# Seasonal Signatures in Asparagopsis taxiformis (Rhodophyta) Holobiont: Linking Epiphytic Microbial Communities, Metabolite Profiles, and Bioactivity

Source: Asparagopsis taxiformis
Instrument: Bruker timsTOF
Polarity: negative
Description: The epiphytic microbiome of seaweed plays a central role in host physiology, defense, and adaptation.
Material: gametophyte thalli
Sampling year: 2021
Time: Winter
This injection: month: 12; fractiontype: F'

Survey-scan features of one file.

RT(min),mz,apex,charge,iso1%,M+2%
10.66,433.2628,1.2e3,-,-,-
10.69,734.3091,2.6e3,-,-,-
10.69,239.0603,2.3e3,-,-,-
10.69,411.1699,2.3e3,-,-,-
10.69,612.4844,2.1e3,-,-,-
10.69,626.5001,1.8e3,-,-,-
10.69,553.3118,1.6e3,-,-,-
10.69,511.2608,1.5e3,-,-,-
10.69,140.9377,1.3e3,-,-,-
10.69,196.9025,1.3e3,-,-,-
10.72,344.2805,2.7e3,-,-,-
10.72,614.3581,2.6e3,-,-,-
10.72,691.5170,2.1e3,-,-,-
10.72,536.3823,1.9e3,-,-,-
10.72,325.1852,1.8e3,-,-,-
10.72,751.4772,1.6e3,-,-,-
10.72,194.9061,1.5e3,-,-,-
10.72,421.2814,1.4e3,-,-,-
10.72,352.2051,1.3e3,-,-,-
10.72,223.0288,1.1e3,-,-,-
10.75,679.4744,2.7e3,-,-,-
10.75,722.5039,2.5e3,-,-,-
10.75,174.8411,2.4e3,-,-,-
10.75,680.4780,2.1e3,-,-,-
10.75,517.2823,2.0e3,-,-,-
10.75,144.9648,1.9e3,-,-,-
10.75,641.5003,1.9e3,-,-,-
10.75,913.4690,1.9e3,-,-,-
10.75,905.4383,1.7e3,-,-,-
10.75,834.6771,1.3e3,-,-,-
10.75,689.4401,1.2e3,-,-,-
10.78,711.5410,2.0e3,-,-,-
10.78,615.3599,1.7e3,-,-,-
10.78,691.2867,1.6e3,-,-,-
10.78,502.4186,1.4e3,-,-,-
10.78,539.3922,1.4e3,-,-,-
10.82,697.5251,2.7e3,-,-,-
10.82,760.6201,2.2e3,-,-,-
10.82,645.5130,2.0e3,-,-,-
10.82,777.5301,1.4e3,-,-,-
